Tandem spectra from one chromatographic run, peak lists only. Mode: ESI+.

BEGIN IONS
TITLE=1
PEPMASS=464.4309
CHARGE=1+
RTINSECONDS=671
74.097 999
157.122 175
57.071 107
303.323 78
351.380 30
END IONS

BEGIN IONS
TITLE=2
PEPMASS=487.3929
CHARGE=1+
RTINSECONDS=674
74.097 999
57.071 105
56.067 53
67.898 43
END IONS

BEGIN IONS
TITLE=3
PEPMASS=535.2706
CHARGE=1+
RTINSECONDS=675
535.270 999
507.279 157
435.254 132
74.097 129
447.214 118
434.248 55
303.350 50
303.309 42
433.200 33
392.076 28
54.989 22
55.064 21
END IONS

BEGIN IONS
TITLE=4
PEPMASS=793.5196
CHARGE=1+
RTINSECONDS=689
335.165 999
74.097 596
376.192 105
353.177 57
621.287 54
340.880 51
67.960 47
END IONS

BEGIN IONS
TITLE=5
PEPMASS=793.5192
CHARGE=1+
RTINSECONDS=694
335.165 999
74.097 552
218.276 188
376.189 149
57.071 45
361.095 40
63.062 39
653.975 38
74.967 32
END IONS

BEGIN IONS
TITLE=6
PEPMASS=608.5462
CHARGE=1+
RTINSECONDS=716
74.097 999
217.062 309
303.329 134
57.071 133
217.037 113
END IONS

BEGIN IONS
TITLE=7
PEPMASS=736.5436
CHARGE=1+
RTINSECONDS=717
74.097 999
57.071 152
495.266 138
216.795 106
216.822 95
357.147 64
439.201 63
607.391 52
551.327 52
383.139 37
303.313 36
303.345 33
697.886 29
651.687 28
84.001 27
427.355 26
END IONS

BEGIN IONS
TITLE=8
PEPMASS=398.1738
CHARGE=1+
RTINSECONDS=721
357.147 999
74.097 137
398.171 103
220.234 79
220.215 48
357.198 43
156.864 37
END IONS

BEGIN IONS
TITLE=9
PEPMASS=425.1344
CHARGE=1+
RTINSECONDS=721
357.147 999
398.176 65
74.097 32
357.096 31
357.198 27
164.955 27
228.090 27
265.270 26
END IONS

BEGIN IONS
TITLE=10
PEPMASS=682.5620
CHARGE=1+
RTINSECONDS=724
682.560 999
74.097 182
371.164 148
100.113 90
474.374 80
55.019 79
144.102 75
57.071 73
201.209 71
103.054 70
58.066 63
69.071 59
169.205 58
117.019 58
END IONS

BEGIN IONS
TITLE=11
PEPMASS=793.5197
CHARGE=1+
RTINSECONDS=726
335.165 999
210.185 320
74.097 320
376.192 120
194.049 53
153.112 47
142.113 42
END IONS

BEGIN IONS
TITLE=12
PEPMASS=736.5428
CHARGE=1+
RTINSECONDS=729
74.097 999
357.147 333
495.265 114
57.071 110
439.201 82
358.152 76
373.299 59
464.148 59
83.017 46
END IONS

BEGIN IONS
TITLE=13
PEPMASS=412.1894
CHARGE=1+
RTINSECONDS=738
371.162 999
129.987 155
74.097 130
303.314 115
151.197 61
288.903 60
161.959 59
55.912 56
76.005 52
END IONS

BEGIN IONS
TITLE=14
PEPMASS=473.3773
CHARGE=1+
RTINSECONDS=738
74.097 999
57.071 88
225.019 41
294.126 34
END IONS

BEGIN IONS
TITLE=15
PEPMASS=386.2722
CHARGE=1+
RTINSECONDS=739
74.097 999
57.071 104
147.924 53
END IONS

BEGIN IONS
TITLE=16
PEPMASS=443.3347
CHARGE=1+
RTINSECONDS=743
443.336 999
185.030 118
220.008 101
219.802 33
END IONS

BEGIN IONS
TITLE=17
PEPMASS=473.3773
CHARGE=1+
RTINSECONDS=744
74.097 999
218.013 196
57.071 76
303.334 67
END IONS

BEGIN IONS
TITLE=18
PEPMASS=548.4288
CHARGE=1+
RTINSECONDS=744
548.429 999
74.097 484
129.988 140
320.222 82
57.071 59
294.711 51
106.983 47
206.890 46
END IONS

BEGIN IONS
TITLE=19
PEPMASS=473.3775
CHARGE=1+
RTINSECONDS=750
74.097 999
57.070 79
297.200 33
137.037 31
END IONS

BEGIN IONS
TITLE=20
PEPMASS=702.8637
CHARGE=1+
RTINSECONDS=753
226.952 999
90.977 702
158.964 610
362.925 84
74.097 73
153.100 58
64.978 56
80.948 53
663.161 52
END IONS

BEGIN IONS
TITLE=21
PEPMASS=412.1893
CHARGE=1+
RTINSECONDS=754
371.163 999
129.988 220
217.848 217
74.097 94
90.059 51
269.238 47
133.041 45
END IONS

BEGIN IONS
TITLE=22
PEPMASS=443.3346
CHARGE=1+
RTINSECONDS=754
443.335 999
185.030 100
303.325 60
74.097 51
279.161 32
103.942 31
200.889 31
182.930 29
165.139 28
END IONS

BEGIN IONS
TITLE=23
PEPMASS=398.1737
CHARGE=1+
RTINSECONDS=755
357.147 999
74.097 142
220.018 125
52.324 70
241.436 69
287.614 55
END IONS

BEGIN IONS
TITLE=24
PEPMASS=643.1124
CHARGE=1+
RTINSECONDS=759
371.163 999
217.235 134
439.151 122
90.977 101
303.336 59
412.190 50
74.097 43
158.963 29
371.208 25
389.174 25
60.067 24
288.782 23
187.901 22
END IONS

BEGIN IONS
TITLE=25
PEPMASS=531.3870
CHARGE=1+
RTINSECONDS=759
531.386 999
303.325 106
55.990 53
78.916 52
END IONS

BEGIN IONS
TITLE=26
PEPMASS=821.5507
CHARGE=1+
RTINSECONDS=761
349.181 999
74.097 388
217.145 229
217.117 147
390.207 135
303.318 108
199.789 58
400.431 51
END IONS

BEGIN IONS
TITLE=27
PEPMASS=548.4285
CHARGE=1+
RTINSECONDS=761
548.430 999
74.097 192
373.161 184
320.219 146
129.988 81
END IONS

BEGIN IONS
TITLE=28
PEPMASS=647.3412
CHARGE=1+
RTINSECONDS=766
647.341 999
217.226 209
527.390 183
303.318 69
71.925 47
57.971 44
417.110 36
END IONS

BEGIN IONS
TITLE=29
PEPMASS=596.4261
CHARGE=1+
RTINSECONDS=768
356.217 999
596.427 735
217.859 133
74.097 88
62.982 37
285.180 36
120.004 35
377.038 28
370.231 28
144.004 26
312.231 26
83.999 24
303.339 23
55.062 21
END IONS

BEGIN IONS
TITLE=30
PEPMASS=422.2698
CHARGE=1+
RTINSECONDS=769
74.097 999
216.808 334
349.181 223
57.071 109
303.315 83
90.977 69
279.350 47
303.351 45
404.124 45
360.065 42
74.938 41
END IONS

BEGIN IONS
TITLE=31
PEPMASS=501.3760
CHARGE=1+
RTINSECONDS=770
501.377 999
217.073 377
303.323 115
74.097 70
418.833 59
172.934 54
470.364 54
120.971 50
423.977 49
409.391 48
154.064 44
END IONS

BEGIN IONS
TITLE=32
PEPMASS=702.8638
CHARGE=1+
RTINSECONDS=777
226.951 999
90.977 646
158.964 519
371.163 112
696.969 59
62.900 46
588.757 45
262.956 43
302.851 43
END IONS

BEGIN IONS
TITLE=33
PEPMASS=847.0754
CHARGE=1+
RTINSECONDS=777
371.163 999
439.151 354
507.134 149
90.977 106
567.802 49
831.572 48
743.307 47
637.922 47
61.980 44
END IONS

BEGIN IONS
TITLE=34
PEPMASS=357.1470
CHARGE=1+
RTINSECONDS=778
357.147 999
303.340 69
88.869 54
93.017 47
END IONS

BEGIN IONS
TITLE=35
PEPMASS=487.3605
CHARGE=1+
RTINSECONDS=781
487.362 999
74.097 118
303.325 104
455.351 62
180.014 39
62.031 38
157.144 35
87.010 34
89.915 34
76.032 32
END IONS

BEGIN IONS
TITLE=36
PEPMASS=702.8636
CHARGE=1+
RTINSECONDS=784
226.951 999
90.977 586
158.964 581
371.162 85
303.316 79
362.923 47
133.122 45
237.051 40
323.808 39
327.226 38
69.064 37
END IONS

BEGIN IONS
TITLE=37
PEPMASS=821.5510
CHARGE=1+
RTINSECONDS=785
349.180 999
74.097 360
390.208 173
591.743 68
673.012 63
407.209 61
232.106 53
END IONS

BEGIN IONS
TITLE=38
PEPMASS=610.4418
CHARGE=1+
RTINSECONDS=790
370.233 999
610.441 862
218.809 160
120.004 44
62.982 41
282.280 39
74.097 37
560.092 36
64.059 33
64.063 32
END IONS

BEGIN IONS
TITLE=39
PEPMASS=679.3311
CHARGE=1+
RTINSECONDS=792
679.332 999
559.381 213
611.443 192
371.236 77
370.233 75
218.981 68
650.367 66
379.445 58
379.384 57
50.917 56
206.781 54
END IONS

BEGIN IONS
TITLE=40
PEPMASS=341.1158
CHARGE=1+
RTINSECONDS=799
341.115 999
64.978 83
65.094 55
84.920 50
59.056 49
END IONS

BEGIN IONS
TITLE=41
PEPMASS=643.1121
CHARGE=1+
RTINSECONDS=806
371.163 999
217.143 124
439.152 106
90.977 86
412.189 48
303.331 42
158.964 33
607.694 23
74.097 21
180.977 21
END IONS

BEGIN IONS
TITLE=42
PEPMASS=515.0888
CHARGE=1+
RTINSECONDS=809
311.126 999
142.939 245
90.977 129
379.113 102
487.247 61
352.153 38
381.686 22
158.964 21
END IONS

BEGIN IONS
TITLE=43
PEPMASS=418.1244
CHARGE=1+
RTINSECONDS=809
311.126 999
142.939 588
129.987 185
62.982 166
74.097 44
225.013 39
352.148 39
201.071 31
277.883 31
END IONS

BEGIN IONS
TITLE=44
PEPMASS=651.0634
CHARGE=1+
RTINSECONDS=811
311.127 999
379.113 228
142.939 214
90.977 184
158.965 84
74.097 52
352.150 44
226.952 40
447.101 37
303.338 21
END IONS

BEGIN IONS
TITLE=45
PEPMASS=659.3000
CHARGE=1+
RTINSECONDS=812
371.163 999
311.127 290
216.989 153
142.939 112
217.016 66
303.311 44
659.300 42
412.188 39
504.718 34
END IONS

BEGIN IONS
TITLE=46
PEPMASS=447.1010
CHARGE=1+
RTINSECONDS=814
311.126 999
142.939 430
216.775 102
90.977 82
352.153 42
303.336 32
END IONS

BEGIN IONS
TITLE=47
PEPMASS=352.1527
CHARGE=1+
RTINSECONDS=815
311.126 999
142.939 831
303.318 56
352.154 56
END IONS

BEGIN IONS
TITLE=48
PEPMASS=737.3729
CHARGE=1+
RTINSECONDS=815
737.369 999
617.423 247
74.097 93
81.928 38
303.342 26
584.766 21
229.237 18
END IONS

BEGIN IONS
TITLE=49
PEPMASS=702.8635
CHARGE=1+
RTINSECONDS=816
226.951 999
90.977 685
158.964 616
226.926 57
362.926 33
292.860 25
74.097 25
133.865 24
551.917 24
END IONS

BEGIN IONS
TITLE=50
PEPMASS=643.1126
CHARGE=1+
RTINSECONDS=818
371.163 999
219.131 151
439.149 125
90.977 87
74.097 68
303.326 61
387.105 46
158.965 45
412.183 44
387.297 42
255.205 38
END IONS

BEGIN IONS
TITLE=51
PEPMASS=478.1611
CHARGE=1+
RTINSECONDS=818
371.163 999
74.097 124
342.120 107
371.114 65
98.857 58
62.000 51
END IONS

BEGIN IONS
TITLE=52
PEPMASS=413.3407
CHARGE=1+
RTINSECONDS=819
74.097 999
372.167 316
57.071 68
404.903 53
69.988 46
205.173 43
END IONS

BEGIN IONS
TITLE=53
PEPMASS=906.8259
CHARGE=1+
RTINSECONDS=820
226.951 999
158.964 446
90.977 352
362.927 146
226.976 72
294.939 57
430.915 48
789.745 45
328.068 43
532.420 40
106.081 39
363.375 37
182.996 36
END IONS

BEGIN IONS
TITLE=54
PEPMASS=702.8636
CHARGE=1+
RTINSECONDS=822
226.952 999
90.977 762
158.964 648
303.329 68
362.925 46
371.167 25
168.857 25
129.987 24
431.335 23
419.801 22
125.065 21
END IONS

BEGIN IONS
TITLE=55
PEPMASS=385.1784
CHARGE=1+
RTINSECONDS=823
385.178 999
303.330 133
143.008 39
64.989 38
188.031 37
174.074 37
129.054 37
END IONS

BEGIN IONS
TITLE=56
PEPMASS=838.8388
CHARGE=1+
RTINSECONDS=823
226.952 999
90.977 458
158.964 436
362.925 186
303.333 87
294.938 81
430.912 49
506.382 45
671.547 40
496.220 38
74.097 38
66.061 38
203.844 36
575.473 34
98.013 32
457.732 32
86.040 29
END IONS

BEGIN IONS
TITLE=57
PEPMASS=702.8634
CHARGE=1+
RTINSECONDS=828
226.952 999
90.977 707
158.964 623
216.772 143
362.926 52
303.335 43
74.056 29
479.161 26
386.126 24
89.060 24
END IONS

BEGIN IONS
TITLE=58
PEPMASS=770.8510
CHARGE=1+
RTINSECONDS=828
226.951 999
90.977 611
158.964 559
371.163 129
362.926 77
303.340 74
294.941 50
66.886 28
END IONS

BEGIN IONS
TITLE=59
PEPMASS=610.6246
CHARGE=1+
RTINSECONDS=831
282.279 999
299.306 319
74.097 258
281.295 247
537.534 80
451.100 54
57.071 53
282.315 52
550.760 50
297.277 46
51.970 43
END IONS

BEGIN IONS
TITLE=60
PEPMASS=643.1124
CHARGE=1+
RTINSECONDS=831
371.163 999
439.150 149
90.977 101
158.965 47
412.191 38
303.314 38
281.099 28
371.207 23
359.105 21
END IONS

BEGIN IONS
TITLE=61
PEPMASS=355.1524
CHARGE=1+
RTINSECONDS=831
355.153 999
142.939 609
275.194 27
69.062 18
73.029 17
END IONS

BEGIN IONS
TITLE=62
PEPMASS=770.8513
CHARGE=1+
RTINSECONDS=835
226.952 999
90.977 547
158.964 502
371.161 160
362.925 89
303.347 59
355.151 58
303.309 55
74.097 44
294.940 38
END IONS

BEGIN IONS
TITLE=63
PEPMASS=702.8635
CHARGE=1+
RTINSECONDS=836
226.952 999
158.964 446
90.977 443
362.925 73
355.153 58
220.921 56
371.165 34
232.762 29
154.079 25
END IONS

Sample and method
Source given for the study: environmental samples
Acquired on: Q Exactive HF
Preparation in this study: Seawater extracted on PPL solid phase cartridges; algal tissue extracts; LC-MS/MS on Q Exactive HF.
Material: seawater dissolved organic matter
Extract: PPL solid phase extraction
Setting: kelp forest site 2
Water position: Benthos
Project: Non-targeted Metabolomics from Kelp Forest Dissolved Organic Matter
